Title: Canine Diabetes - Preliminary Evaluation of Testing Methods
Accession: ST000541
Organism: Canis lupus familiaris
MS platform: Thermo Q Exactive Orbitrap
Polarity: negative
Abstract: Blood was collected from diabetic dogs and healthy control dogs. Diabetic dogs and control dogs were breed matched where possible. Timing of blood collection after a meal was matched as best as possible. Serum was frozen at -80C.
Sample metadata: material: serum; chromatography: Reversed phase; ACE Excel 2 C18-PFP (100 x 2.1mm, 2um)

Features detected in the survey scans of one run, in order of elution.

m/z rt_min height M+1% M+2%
287.9912 0.78 2.4e5 - -
371.1655 0.78 2.2e5 - -
167.0128 0.78 2.0e5 - -
306.9684 0.78 1.8e5 - -
144.8696 0.78 1.6e5 - -
310.1257 0.78 1.5e5 - -
315.0571 0.78 1.5e5 - -
136.8629 0.78 1.4e5 - -
349.9614 0.78 1.2e5 - -
332.1075 0.78 1.1e5 - -
158.8467 0.78 1.0e5 - -
74.0242 0.78 9.1e4 - -
179.0198 0.79 7.1e5 4 -
342.1036 0.79 5.1e5 12 -
148.9437 0.79 4.7e5 - -
286.0659 0.79 4.6e5 - -
71.0131 0.79 4.2e5 - -
154.9189 0.79 3.9e5 - -
377.0854 0.79 3.0e5 - -
247.0071 0.79 2.9e5 - -
333.9790 0.79 1.7e5 - -
294.0369 0.79 1.6e5 - -
262.9422 0.79 1.6e5 - -
175.0472 0.79 1.2e5 - -
366.0570 0.79 1.2e5 - -
344.0242 0.79 1.1e5 - -
154.0202 0.79 1.0e5 - -
335.0567 0.79 1.0e5 - -
272.0548 0.79 9.4e4 - -
264.0837 0.79 6.6e5 10 -
90.9920 0.79 3.8e5 - -
333.0590 0.79 3.6e5 - -
88.9650 0.79 1.9e5 - -
269.0155 0.79 1.6e5 - -
260.1253 0.79 1.0e5 - -
226.8011 0.79 9.6e4 - -
316.7391 0.79 9.6e4 - -
78.9855 0.79 9.0e4 - -
271.0672 0.79 5.1e5 13 -
201.8020 0.79 3.6e5 - -
196.8425 0.79 3.6e5 - -
196.0285 0.79 2.8e5 - -
253.0493 0.79 2.7e5 - -
193.8156 0.79 1.8e5 - -
379.0838 0.79 1.1e5 - -
344.0755 0.79 9.1e4 - -
225.0251 0.80 6.3e5 5 -
266.9810 0.80 4.6e5 7 -
134.0127 0.80 2.8e5 - -
238.9606 0.80 1.6e5 - -
111.0198 0.80 1.4e5 - -
212.0235 0.80 1.3e5 - -
252.9690 0.80 1.1e5 - -
118.9519 0.80 9.5e4 - -
188.0314 0.80 5.5e5 - -
166.0288 0.80 3.5e5 - -
351.0573 0.80 2.6e5 - -
198.8398 0.80 2.4e5 - -
119.9472 0.80 2.4e5 - -
332.1323 0.80 2.0e5 - -
213.9848 0.80 1.8e5 - -
216.9923 0.80 1.7e5 - -
250.9717 0.80 1.6e5 - -
368.0513 0.80 1.3e5 - -
236.9626 0.80 1.3e5 - -
272.9536 0.80 1.2e5 - -
485.1303 0.80 1.2e5 - -
237.0839 0.80 1.2e5 - -
234.0731 0.80 9.3e4 - -
310.0920 0.80 3.2e5 - -
102.0558 0.80 2.8e5 - -
468.1360 0.80 1.6e5 - -
79.9565 0.80 1.4e5 - -
312.0896 0.80 1.4e5 - -
194.0100 0.80 1.4e5 - -
283.1049 0.80 1.3e5 - -
585.2145 0.80 1.3e5 - -
427.1709 0.80 1.1e5 - -
243.9838 0.80 1.1e5 - -
704.2935 0.80 9.9e4 - -
255.0035 0.80 9.5e4 - -
156.0295 0.81 3.0e5 - -
155.0214 0.81 2.7e5 - -
702.2939 0.81 2.1e5 - -
220.0321 0.81 1.7e5 - -
243.0176 0.81 1.7e5 - -
544.2505 0.81 1.6e5 - -
398.0937 0.81 1.1e5 - -
112.0153 0.81 2.8e5 - -
214.0388 0.81 2.2e5 - -
214.9960 0.81 4.9e5 - -
300.0389 0.81 2.0e5 - -
307.0841 0.81 9.8e4 - -
255.0142 0.81 8.9e4 - -
88.9661 0.82 1.9e5 - -
175.0720 0.82 1.4e5 - -
310.0775 0.82 1.0e5 - -
88.8989 0.82 9.1e4 - -
140.0101 0.82 4.5e5 - -
315.0793 0.82 1.6e5 - -
89.0753 0.82 1.2e5 - -
157.2420 0.82 1.2e5 - -
235.0461 0.82 1.1e5 - -
299.0984 0.82 1.0e5 - -
176.0427 0.82 6.2e5 - -
236.0774 0.82 5.7e5 - -
228.0644 0.82 2.0e5 - -
205.0353 0.82 1.7e5 - -
85.0290 0.82 1.3e5 - -
296.1129 0.82 1.2e5 - -
189.0880 0.83 5.9e5 9 -
82.9537 0.83 4.8e5 - -
184.0745 0.83 4.6e5 - -
310.1143 0.83 1.9e5 - -
226.0567 0.83 9.8e4 - -
168.0334 0.83 9.1e4 - -
355.0880 0.83 1.9e5 - -
84.9507 0.83 1.8e5 - -
319.0285 0.83 1.3e5 - -
297.0462 0.83 7.1e5 12 -
194.1033 0.83 3.8e5 - -
235.0095 0.83 3.6e5 - -
132.8680 0.83 3.5e5 - -
170.0573 0.83 2.1e5 - -
152.9864 0.83 2.0e5 - -
253.0199 0.83 1.9e5 - -
198.0082 0.83 1.6e5 - -
168.9345 0.83 1.3e5 - -
189.9889 0.83 1.0e5 - -
114.0196 0.84 5.1e5 - -
253.0572 0.84 4.1e5 - -
163.0613 0.84 3.1e5 - -
118.0146 0.84 1.4e5 - -
186.0714 0.84 1.3e5 - -
228.0545 0.84 9.7e4 - -
173.0074 0.84 9.1e4 - -
273.1204 0.84 6.0e5 - -
369.0672 0.84 3.2e5 19 -
319.0798 0.84 1.8e5 28 -
237.9925 0.84 1.2e5 - -
216.0103 0.84 1.2e5 - -
286.9550 0.84 9.1e4 - -
264.1099 0.84 2.7e5 - -
131.0099 0.84 1.9e5 - -
304.9819 0.84 1.5e5 - -
166.9243 0.84 1.4e5 - -
329.1089 0.84 1.3e5 - -
291.1196 0.84 1.2e5 - -
387.0779 0.84 9.5e4 - -
249.9574 0.84 9.2e4 - -
127.0514 0.85 5.1e5 - -
100.0401 0.85 3.4e5 - -
318.9919 0.85 3.2e5 - -
203.0673 0.85 2.0e5 - -
211.0281 0.85 1.7e5 - -
340.9740 0.85 1.2e5 - -
326.9633 0.85 8.9e4 - -
158.0459 0.85 1.4e5 - -
115.0401 0.85 1.0e5 - -
72.9925 0.85 6.5e5 - -
164.9271 0.85 3.9e5 - -
239.0771 0.85 3.0e5 - -
114.0560 0.85 2.4e5 - -
89.0096 0.85 2.0e5 - -
87.0032 0.85 9.9e4 - -
118.9872 0.85 9.0e4 - -
239.0410 0.86 2.2e5 - -
261.0420 0.86 2.2e5 - -
181.0715 0.86 1.7e5 - -
128.0467 0.86 1.2e5 - -
174.0402 0.86 1.1e5 - -
271.0087 0.86 9.0e4 - -
345.0606 0.86 2.1e5 - -
182.0498 0.86 1.4e5 - -
204.0987 0.86 1.0e5 - -
316.7390 0.86 9.1e4 - -
312.9425 0.86 3.0e5 9 -
171.0427 0.86 1.7e5 - -
299.0299 0.86 1.5e5 - -
255.0348 0.86 1.4e5 - -
285.0135 0.86 1.4e5 - -
148.9546 0.86 9.7e4 - -
233.0777 0.87 7.5e5 10 -
208.9373 0.87 4.5e5 - -
182.0128 0.87 3.9e5 - -
145.0077 0.87 2.8e5 - -
317.0392 0.87 1.3e5 - -
245.0056 0.87 1.1e5 - -
431.1040 0.87 4.5e5 19 -
377.0854 0.87 3.8e5 16 31
159.0774 0.87 2.0e5 - -
142.9961 0.87 1.4e5 - -
132.9674 0.87 1.1e5 - -
233.0252 0.87 1.0e5 - -
267.0719 0.87 9.9e4 - -
387.1143 0.87 4.4e5 16 -
287.0521 0.87 1.6e5 22 -
341.1085 0.87 1.4e5 - -
146.0096 0.87 1.3e5 - -
279.0831 0.87 1.1e5 - -
